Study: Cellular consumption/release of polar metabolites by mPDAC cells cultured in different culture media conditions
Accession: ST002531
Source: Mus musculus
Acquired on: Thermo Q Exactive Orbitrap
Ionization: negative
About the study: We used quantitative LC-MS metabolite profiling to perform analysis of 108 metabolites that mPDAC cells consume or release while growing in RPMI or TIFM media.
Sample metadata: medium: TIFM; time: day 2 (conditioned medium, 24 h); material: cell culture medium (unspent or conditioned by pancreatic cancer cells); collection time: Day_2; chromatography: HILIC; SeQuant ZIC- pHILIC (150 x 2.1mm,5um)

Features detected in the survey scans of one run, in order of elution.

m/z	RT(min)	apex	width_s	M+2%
254.884	3.04	5.8e4	36	-
141.925	3.04	5.0e4	64	-
274.883	3.06	5.1e4	45	-
114.935	3.06	4.2e4	75	-
335.905	3.06	3.9e4	46	-
499.153	3.06	2.3e4	56	-
115.005	3.08	3.0e4	22	-
103.016	3.08	2.0e4	17	-
553.752	3.08	2.0e4	6	-
159.481	3.10	2.9e4	10	-
76.971	3.16	1.0e5	6	-
197.105	3.16	9.3e4	12	-
76.013	3.20	2.3e5	7	-
337.901	3.20	2.9e4	35	-
637.928	3.20	2.6e4	12	-
75.002	3.22	5.1e4	5	-
662.396	3.22	2.2e4	17	-
188.988	3.24	6.8e4	17	-
98.950	3.24	5.6e4	12	-
159.481	3.24	3.3e4	6	-
423.926	3.26	2.8e4	8	-
77.014	3.28	1.1e5	23	-
163.989	3.32	2.0e4	69	-
164.985	3.34	4.2e4	21	-
159.483	3.34	3.4e4	13	-
94.978	3.34	3.2e4	10	-
166.019	3.34	2.1e4	19	-
115.922	3.36	2.9e4	25	-
553.741	3.36	2.1e4	8	-
132.924	3.38	2.4e5	88	-
165.042	3.38	2.3e4	21	-
75.011	3.40	1.4e5	22	-
154.089	3.40	9.5e4	12	-
149.062	3.40	4.1e4	8	-
336.330	3.40	3.3e4	27	-
124.008	3.42	1.2e5	16	-
115.077	3.42	8.6e4	8	-
152.003	3.42	4.2e4	13	-
133.925	3.42	2.8e4	22	-
637.911	3.42	2.5e4	17	-
104.004	3.42	2.2e4	18	-
221.156	3.42	2.1e4	23	-
143.109	3.44	9.9e4	22	-
127.012	3.44	3.0e4	14	-
380.909	3.44	3.0e4	22	-
238.110	3.44	2.9e4	22	-
302.930	3.44	2.0e4	40	-
129.093	3.44	2.0e4	25	-
108.997	3.46	2.2e5	20	-
163.114	3.46	1.2e5	31	-
127.062	3.46	1.2e5	4	-
281.251	3.46	3.6e4	28	-
285.128	3.46	2.9e4	6	-
125.902	3.46	2.8e4	10	-
157.088	3.46	2.5e4	11	-
135.046	3.48	1.2e5	6	-
164.048	3.48	1.2e5	6	-
147.013	3.48	8.3e4	6	-
325.204	3.48	4.1e4	5	-
309.104	3.48	3.6e4	6	-
233.069	3.48	3.5e4	7	-
99.009	3.48	2.9e4	10	-
372.160	3.48	2.5e4	8	-
175.099	3.48	2.5e4	7	-
138.021	3.48	2.3e4	6	-
307.122	3.50	1.3e5	6	-
101.061	3.50	7.8e4	5	-
131.072	3.50	6.9e4	6	-
192.068	3.50	5.3e4	6	-
133.088	3.50	4.3e4	6	-
143.072	3.50	4.2e4	8	-
158.084	3.50	4.1e4	5	-
171.068	3.50	4.0e4	8	-
159.484	3.50	3.6e4	25	-
157.052	3.50	3.3e4	11	-
178.967	3.50	3.0e4	8	-
407.035	3.50	2.4e4	8	-
220.067	3.50	2.3e4	6	-
159.104	3.50	2.3e4	5	-
405.162	3.50	2.2e4	6	-
187.063	3.50	2.2e4	13	-
334.961	3.50	2.1e4	6	-
215.116	3.50	2.0e4	11	-
304.081	3.52	4.5e4	7	-
423.931	3.52	3.7e4	10	-
285.075	3.52	3.1e4	7	-
209.047	3.52	2.9e4	6	-
217.110	3.52	2.7e4	10	-
103.041	3.52	2.6e4	10	-
185.047	3.52	2.5e4	11	-
479.218	3.52	2.2e4	7	-
122.039	3.52	2.2e4	5	-
123.057	3.52	2.1e4	8	-
116.960	3.52	2.0e4	92	-
162.904	3.54	5.7e4	7	-
164.901	3.54	4.1e4	6	-
180.071	3.54	3.1e4	7	-
637.925	3.54	2.9e4	22	-
321.012	3.54	2.7e4	7	-
345.158	3.54	2.5e4	11	-
